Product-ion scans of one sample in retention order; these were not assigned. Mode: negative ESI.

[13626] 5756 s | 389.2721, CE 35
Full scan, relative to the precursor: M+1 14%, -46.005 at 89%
m/z	Height
371.3396	100
372.3833	13
373.3219	14

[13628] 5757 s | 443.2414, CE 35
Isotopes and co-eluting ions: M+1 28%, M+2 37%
m/z	Height
143.0534	5
230.7460	7
271.2715	7
291.3629	8
292.9324	15
313.1512	22
324.1173	9
327.2619	6
329.1911	16
371.0206	15
381.3394	9
382.8769	19
384.9692	10
387.3905	100
389.3734	28
396.7852	10
399.3407	60
407.3963	39
410.4144	10
415.6829	6
424.2893	7
425.3557	42

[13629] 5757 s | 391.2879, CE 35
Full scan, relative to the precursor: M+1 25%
m/z	Height
327.3595	18
337.1027	13
345.2302	100
347.2866	8
363.3560	6
372.3485	9
373.3410	84
374.2913	8
375.4557	11

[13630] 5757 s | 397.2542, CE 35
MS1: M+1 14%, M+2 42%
m/z	Height
247.1089	5
258.0637	5
315.2859	6
325.3290	16
339.3697	9
340.1981	4
341.2297	7
343.3752	37
345.2784	10
353.2707	44
356.1629	9
357.3118	14
363.1364	6
363.8651	26
369.0708	7
372.2715	5
381.2713	31
381.9388	100

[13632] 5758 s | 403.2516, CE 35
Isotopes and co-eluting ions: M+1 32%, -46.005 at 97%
m/z	Height
268.2713	5
304.3440	6
323.3883	8
339.4000	42
341.3883	12
343.2686	8
356.6723	13
359.4359	29
360.1671	5
373.0792	8
380.9166	6
385.1109	100
386.0384	9
387.4264	81
388.3643	6

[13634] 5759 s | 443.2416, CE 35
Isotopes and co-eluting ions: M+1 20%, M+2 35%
m/z	Height
174.8930	11
243.0213	8
292.9753	11
294.1442	9
327.1852	9
337.2676	18
353.3245	13
357.3093	10
369.2791	13
371.3807	8
387.3529	100
388.8017	12
396.9607	16
397.7746	11
398.4856	21
399.3075	41
406.3023	10
407.4783	37
408.3377	9
413.0810	8
424.8987	44
425.6800	15

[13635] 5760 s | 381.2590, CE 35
m/z	Height
161.0975	8
181.1870	13
230.9345	11
249.2833	12
275.1044	29
276.9763	13
297.2061	18
299.6932	23
303.2580	15
309.0432	55
320.0780	8
321.2148	100
335.0836	22
336.7431	14
337.4184	86
339.7676	51
341.1654	9
345.3104	77
351.1191	24
357.9455	16
365.3946	10
366.2983	18

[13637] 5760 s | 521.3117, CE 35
m/z	Height
361.3120	12
429.3775	59
447.3972	100
467.4395	12
477.2576	6
502.7088	7
503.5469	9

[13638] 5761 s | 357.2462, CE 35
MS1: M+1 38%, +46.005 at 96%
m/z	Height
171.0296	5
263.2495	4
271.2576	9
313.2007	4
323.3293	4
339.3214	100
341.2594	12

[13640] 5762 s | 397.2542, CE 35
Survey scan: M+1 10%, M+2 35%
m/z	Height
146.8768	5
206.9567	7
267.3231	8
297.1621	5
326.1894	6
337.3554	14
343.2917	100
353.2462	43
354.0393	5
356.3056	6
359.3729	24
360.9210	25
369.2040	24
375.1653	13
377.3747	30
379.0818	30
379.9798	40
381.3029	6

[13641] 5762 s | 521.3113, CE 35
m/z	Height
361.3301	15
429.3964	77
447.4185	100
467.3476	13
477.4515	4
503.4866	8

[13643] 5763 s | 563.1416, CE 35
m/z	Height
269.0311	100
269.7982	5
431.2161	21
545.3793	4

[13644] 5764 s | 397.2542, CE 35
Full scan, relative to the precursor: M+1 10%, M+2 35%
m/z	Height
253.2012	5
295.2156	8
300.1876	5
325.2773	14
328.3068	5
335.1116	7
339.3347	11
343.3468	19
345.0544	12
352.9766	34
355.2588	38
356.3836	6
358.4300	5
363.8480	31
365.3965	6
371.1496	5
372.1562	6
379.1568	4
381.4213	79
382.0355	100

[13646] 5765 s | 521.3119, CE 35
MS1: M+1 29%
m/z	Height
175.0182	4
361.4474	14
429.3755	73
447.4674	100
467.4409	7
503.5014	11

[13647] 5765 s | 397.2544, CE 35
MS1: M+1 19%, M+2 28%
m/z	Height
130.9423	4
175.2046	6
194.8554	6
325.2783	24
327.2255	11
337.3430	6
343.4197	100
353.0750	46
361.8294	5
379.2765	60
380.0200	26

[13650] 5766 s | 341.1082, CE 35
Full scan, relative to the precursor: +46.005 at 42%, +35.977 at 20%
m/z	Height
100.9277	6
112.9614	13
119.0017	10
142.9843	13
160.9482	18
179.0155	51
199.0378	34
200.1112	6
208.8011	5
213.0544	7
269.1250	16
279.3152	11
283.2260	12
285.0667	14
287.2071	11
296.8162	15
298.8590	6
313.1474	9
322.1646	38
323.2615	100
324.1731	12
325.2661	19

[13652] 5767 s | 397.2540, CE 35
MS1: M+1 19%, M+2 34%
m/z	Height
180.9901	4
213.2277	5
259.2666	6
295.0817	13
337.1345	10
341.3095	4
343.3492	100
353.2490	39
354.1125	6
356.2399	7
359.4446	6
369.2906	4
379.1815	67
380.0203	34

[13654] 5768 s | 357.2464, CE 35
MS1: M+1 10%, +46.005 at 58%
m/z	Height
229.0275	5
243.1256	5
271.3185	5
285.2344	5
339.2784	100
341.3341	16

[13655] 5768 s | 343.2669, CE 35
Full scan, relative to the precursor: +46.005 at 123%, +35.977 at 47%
m/z	Height
199.2401	6
201.1086	6
202.0539	7
204.9316	7
214.8357	8
259.1033	48
271.0808	11
275.2702	9
286.8358	23
293.0256	10
297.0868	35
299.2561	47
301.3357	6
307.1493	30
311.1755	93
314.9591	24
315.7263	18
324.7925	100
326.2686	9
327.3401	75
328.3309	16
336.9489	10

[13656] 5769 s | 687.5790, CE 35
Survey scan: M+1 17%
m/z	Height
279.1522	13
280.2705	22
331.3782	6
425.1511	6
441.0540	5
453.0695	5
501.1001	6
507.3993	4
627.5721	4
637.2449	5
641.7881	100
643.0759	7
651.5986	5
652.3203	5
669.2383	24
669.9763	10
670.8681	10

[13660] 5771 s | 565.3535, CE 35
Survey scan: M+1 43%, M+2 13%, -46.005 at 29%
m/z	Height
304.2411	30
305.1069	26
309.3462	34
335.2453	20
339.1806	26
431.2333	26
432.4351	21
447.5400	52
448.4962	21
451.3724	19
493.3426	19
496.8106	20
503.5993	61
504.7980	31
519.3214	81
521.0884	54
521.7522	23
530.2622	18
537.8385	19
547.0200	100
547.6451	38
549.2722	25

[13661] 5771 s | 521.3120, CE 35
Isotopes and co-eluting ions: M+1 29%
m/z	Height
362.4002	7
429.4172	11
430.3314	71
447.4481	29
448.3651	100
468.3741	15
504.5428	10
505.5676	5
506.5148	8
507.4711	7

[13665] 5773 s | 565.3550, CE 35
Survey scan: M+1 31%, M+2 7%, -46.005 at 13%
m/z	Height
248.1789	11
269.1259	69
270.1688	44
271.1558	83
296.9863	24
305.1966	50
363.3633	12
369.1980	31
411.1876	24
419.7350	15
445.0749	12
447.5103	14
479.2759	12
505.5466	32
511.2532	24
517.5724	18
519.4471	100
521.3072	19
531.3847	26
533.5395	14
547.4916	53
563.3904	23

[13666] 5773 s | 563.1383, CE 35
m/z	Height
269.0263	100
431.2073	18
443.2056	5

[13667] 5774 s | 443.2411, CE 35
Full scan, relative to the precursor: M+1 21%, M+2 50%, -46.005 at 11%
m/z	Height
151.0298	4
207.0890	5
241.0641	7
271.2500	22
287.2656	5
339.3232	5
355.2971	6
371.0755	7
373.1219	10
376.8531	5
381.0473	100
388.4261	16
389.3610	4
390.7260	13
399.3805	22
401.2477	72
413.1908	6
427.1276	40
430.2818	9

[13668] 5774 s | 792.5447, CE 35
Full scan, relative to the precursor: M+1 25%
m/z	Height
305.1287	11
460.3354	19
463.5085	11
473.5546	10
490.3983	12
504.0076	20
517.2689	25
520.3280	15
696.2883	32
720.2211	14
724.3867	17
742.5062	17
746.4713	100
747.3304	25
748.1232	11
756.3211	25
764.0403	14
765.2427	13
769.1862	15
773.8175	55
775.0762	39
777.9187	38

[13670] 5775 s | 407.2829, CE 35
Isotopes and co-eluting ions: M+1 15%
m/z	Height
343.3987	9
389.3813	100

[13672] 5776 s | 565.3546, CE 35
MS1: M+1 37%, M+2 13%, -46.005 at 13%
m/z	Height
269.0161	68
270.1830	89
271.3043	30
271.9130	35
312.0912	23
411.8605	23
429.3705	33
439.3693	29
447.1217	19
463.0308	27
475.9060	41
487.5695	68
491.6889	19
505.3124	16
515.6671	17
519.5552	51
521.3461	47
522.3289	21
535.4148	29
547.3803	100
549.5739	20
559.4461	25

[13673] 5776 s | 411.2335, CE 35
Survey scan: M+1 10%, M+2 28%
m/z	Height
239.2704	7
299.1460	5
325.1185	5
332.8920	9
337.4109	5
339.3764	100
340.4149	10
349.3401	17
353.1415	19
355.3418	6
357.3524	18
367.2771	30
383.3127	8
390.3392	11
392.3519	20
393.3470	65
395.9511	7
405.1628	5

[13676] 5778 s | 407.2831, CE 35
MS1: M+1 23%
m/z	Height
343.3886	8
389.3684	100

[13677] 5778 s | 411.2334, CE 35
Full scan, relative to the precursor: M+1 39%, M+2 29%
m/z	Height
221.9049	6
337.2252	4
339.3396	100
357.2717	31
363.1792	4
367.2282	31
368.2229	4
373.6512	12
375.1242	9
390.3922	8
391.7559	11
393.4517	32

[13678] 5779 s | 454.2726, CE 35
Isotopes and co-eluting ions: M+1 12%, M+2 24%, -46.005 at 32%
m/z	Height
408.4541	100
436.0320	8

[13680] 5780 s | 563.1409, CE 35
m/z	Height
269.1465	100
311.2290	6
391.3624	6
431.2478	20
443.1523	9
544.6485	5

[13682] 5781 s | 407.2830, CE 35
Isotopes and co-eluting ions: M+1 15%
m/z	Height
329.3485	4
343.3311	9
389.3258	100

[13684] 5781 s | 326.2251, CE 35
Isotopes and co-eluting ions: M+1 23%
m/z	Height
134.9938	100
174.0326	24
175.0756	15
189.0302	14
242.2411	39
257.1517	35
258.1785	7
308.2456	10

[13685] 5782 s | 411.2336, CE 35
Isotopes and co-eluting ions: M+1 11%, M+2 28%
m/z	Height
213.0778	5
339.3624	100
352.3927	4
353.2261	7
357.4433	30
365.1981	21
367.1250	13
382.2410	8
390.3963	5
391.3552	32
392.3401	23
393.3428	70
395.2503	14
396.1998	11

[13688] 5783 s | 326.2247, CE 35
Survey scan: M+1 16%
m/z	Height
131.1402	5
135.0367	100
160.0868	5
174.0210	24
175.0309	9
183.1195	4
188.0842	5
189.1111	24
242.2499	30
257.2194	29
258.0397	4
282.1848	4
307.2166	7
308.2328	7
309.3079	4

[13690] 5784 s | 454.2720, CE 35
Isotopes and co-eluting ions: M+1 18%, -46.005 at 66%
m/z	Height
407.4556	8
408.3605	100
436.0512	7

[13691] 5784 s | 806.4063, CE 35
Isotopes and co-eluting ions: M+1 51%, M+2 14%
m/z	Height
542.3171	6
593.2321	5
653.5402	6
666.6757	6
710.5803	8
728.4672	60
759.5177	23
760.5823	17
762.4717	100
788.4440	19

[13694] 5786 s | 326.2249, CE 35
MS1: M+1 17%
m/z	Height
134.9908	100
174.0534	30
175.1670	16
189.0914	22
202.0154	4
242.1112	29
257.1663	39
258.1825	9
298.3385	10
307.3258	4
308.3032	5

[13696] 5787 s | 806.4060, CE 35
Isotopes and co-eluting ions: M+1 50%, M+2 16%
m/z	Height
666.0997	5
710.4883	21
728.4467	89
741.7289	4
744.7954	8
758.9767	4
759.5876	38
760.6467	21
761.8630	9
762.5697	100
788.0543	15
788.7193	18

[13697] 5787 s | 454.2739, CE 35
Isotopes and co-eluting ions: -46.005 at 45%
m/z	Height
407.4034	7
408.4439	100

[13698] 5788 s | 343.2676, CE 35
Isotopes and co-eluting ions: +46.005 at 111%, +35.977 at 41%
m/z	Height
298.9967	11
311.3630	14
325.3869	100
327.3107	11

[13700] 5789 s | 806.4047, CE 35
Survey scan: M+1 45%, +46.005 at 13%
m/z	Height
710.5993	5
728.5093	54
759.3382	34
760.4741	16
762.5106	100
788.2733	17

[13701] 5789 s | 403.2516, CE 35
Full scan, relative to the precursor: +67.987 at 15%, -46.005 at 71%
m/z	Height
149.0395	8
152.9479	5
173.2158	8
207.8931	7
249.2107	6
269.1587	7
297.2567	14
305.2385	7
317.2063	7
319.1288	11
323.1246	42
327.2401	8
329.3900	22
331.1605	10
335.1671	7
339.4171	44
357.3964	16
359.2569	47
363.8681	8
384.2749	26
385.3240	100
393.8448	11

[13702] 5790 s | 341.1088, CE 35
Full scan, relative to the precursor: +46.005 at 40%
m/z	Height
113.1114	16
118.9421	18
160.9182	16
163.8788	7
178.9520	68
197.1959	6
199.0261	18
204.0597	42
207.9621	6
214.2524	12
256.2671	15
273.3420	8
279.3102	10
285.2239	11
297.2264	33
298.9646	20
305.3659	12
308.3655	8
313.1776	15
322.1813	36
323.3416	100
325.3880	40

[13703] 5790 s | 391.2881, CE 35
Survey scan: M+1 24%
m/z	Height
327.3297	12
337.3121	9
345.1661	65
346.8989	7
363.0686	4
371.2897	5
373.3642	100
374.4259	13
375.3759	5

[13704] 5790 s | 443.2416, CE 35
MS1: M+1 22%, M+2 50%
m/z	Height
241.1672	7
285.2254	5
291.3530	5
301.3271	6
319.9580	5
353.3734	7
355.4131	4
361.3038	4
381.0768	100
387.7163	8
388.7135	17
399.0697	17
399.8469	5
401.1225	23
407.4070	5
409.4246	7
427.1770	45

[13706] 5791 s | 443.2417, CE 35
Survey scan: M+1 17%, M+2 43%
m/z	Height
130.9228	7
176.8269	6
193.1987	10
201.1432	7
253.2076	10
293.0801	16
335.3143	24
337.2549	8
353.2418	18
369.0053	11
371.2745	13
381.2711	23
383.7105	8
387.4649	100
389.4765	29
397.1102	19
399.3158	39
407.3441	30
413.1920	11
424.0874	8
425.1212	23
426.1071	13

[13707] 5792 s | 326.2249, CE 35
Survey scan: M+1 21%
m/z	Height
135.0401	100
135.9474	38
174.0994	12
175.1038	23
176.1390	5
185.0989	6
189.0725	21
190.1410	8
242.0813	14
243.1544	30
257.1455	27
258.3037	22
283.1698	9
309.1618	37

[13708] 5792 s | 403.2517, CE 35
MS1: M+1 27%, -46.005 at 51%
m/z	Height
148.9895	7
152.8660	7
201.1657	5
229.2559	13
233.0103	8
249.0668	6
268.9751	12
275.2292	6
276.2350	6
301.1144	7
323.1171	22
329.3754	5
339.3897	39
341.2646	14
357.1469	26
359.2328	71
373.1346	5
375.3353	14
380.9069	16
385.4061	100
387.2205	98
387.8692	11

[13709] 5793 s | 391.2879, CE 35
m/z	Height
295.2143	6
303.2204	4
327.3972	20
337.3723	4
345.2591	74
347.2983	4
373.2644	100
374.3961	9
376.3899	5

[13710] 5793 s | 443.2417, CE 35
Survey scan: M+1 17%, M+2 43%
m/z	Height
177.1501	4
186.7766	5
235.1945	5
269.2566	6
271.3242	56
327.1858	13
349.2786	11
360.3970	5
367.3468	4
381.0790	100
389.4050	14
390.1711	9
397.2513	5
399.1541	17
401.4229	14
407.3331	14
409.4455	13
427.1978	58

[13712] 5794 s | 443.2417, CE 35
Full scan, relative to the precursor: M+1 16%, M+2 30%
m/z	Height
241.1247	10
255.3204	8
260.9631	10
277.3127	13
293.1648	18
301.0793	9
317.3846	8
321.1190	8
328.8011	7
353.3634	39
357.1865	10
371.2347	15
381.3548	23
382.3165	7
387.3355	100
387.9532	12
397.3441	14
399.4117	66
407.3768	54
409.4636	10
424.7890	8
425.4186	43

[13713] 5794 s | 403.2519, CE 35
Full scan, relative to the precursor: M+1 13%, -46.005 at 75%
m/z	Height
134.9131	5
153.0482	10
207.9660	6
231.0014	5
234.0881	7
248.9425	15
275.1172	11
291.1542	5
313.2245	5
323.1707	19
332.8438	14
339.4185	42
342.3742	7
357.1943	23
359.4144	32
360.3200	8
369.1948	7
371.7119	4
381.0116	39
384.7401	17
385.3491	88
387.2093	100

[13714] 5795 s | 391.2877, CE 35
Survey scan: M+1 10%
m/z	Height
207.2115	6
316.9249	5
327.2952	14
337.2162	13
345.1981	61
347.3271	10
355.1812	4
371.1407	4
373.2533	100
374.3450	11
375.3176	9
376.2047	6

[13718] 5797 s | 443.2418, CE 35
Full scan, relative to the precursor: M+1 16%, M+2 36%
m/z	Height
269.1716	9
277.1470	11
292.9198	17
311.2182	13
324.0446	11
335.1486	13
353.0312	18
355.3119	16
371.1871	12
381.3568	15
383.4295	8
387.4621	100
388.4750	21
389.3125	17
397.2146	19
399.2967	44
407.3950	43
413.3305	34
415.4451	7
424.3312	7
425.4207	59
427.3699	9

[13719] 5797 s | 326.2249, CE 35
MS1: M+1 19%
m/z	Height
135.0431	100
136.0351	43
174.0046	25
175.0750	25
176.0819	9
189.1231	16
190.0595	20
213.2719	4
242.1843	17
243.1053	29
257.2611	10
258.2752	25
265.2190	5
283.1249	8
309.3578	36
311.2360	6

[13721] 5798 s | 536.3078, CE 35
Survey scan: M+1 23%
m/z	Height
214.1371	20
274.1682	21
283.2498	17
372.3126	22
378.9233	17
386.3320	14
409.3120	28
414.2030	14
490.2620	67
491.5536	29
492.5818	84
493.3126	12
498.3832	44
500.3375	44
505.4280	13
508.4737	55
516.9848	42
517.7294	60
518.8725	59
519.8719	20
521.2674	100
534.2532	23

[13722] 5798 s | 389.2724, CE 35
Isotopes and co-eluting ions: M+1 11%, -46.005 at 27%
m/z	Height
371.2953	100
372.2418	9
373.2884	10

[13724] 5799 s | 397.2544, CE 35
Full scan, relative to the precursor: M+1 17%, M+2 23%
m/z	Height
195.0130	5
251.2906	10
267.1616	6
269.3161	6
283.2520	5
312.0915	14
335.1846	21
339.3058	11
343.3417	100
351.3546	9
353.2144	14
364.0352	12
366.8950	4
369.2174	10
377.2586	32
379.2433	98
380.1098	15
383.1542	5

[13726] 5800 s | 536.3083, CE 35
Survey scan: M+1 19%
m/z	Height
246.8980	37
296.8591	14
298.0793	11
318.3017	14
326.2554	19
373.8042	11
384.2382	16
400.2526	45
420.7263	10
468.4777	11
470.2619	12
490.1334	56
492.5233	76
499.5015	56
500.5704	24
516.4304	10
518.1246	42
518.7274	53
519.6729	20
520.3586	18
521.2902	100
529.8240	11

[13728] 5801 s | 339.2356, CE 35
m/z	Height
183.0460	19
184.0144	5
207.1023	54
271.2712	16
285.1597	20
295.2816	13
311.3033	6
321.2668	100
323.3857	9

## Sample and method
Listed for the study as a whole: Petroselinum crispum, blank sample
Mass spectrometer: LTQ-FT (Thermo Fisher Scientific)
Sample: cultivar: Paramount; organism: Petroselinum crispum; tissue: root; treatment: cultivation shelf grown
Study: LC-MS analysis of parsley
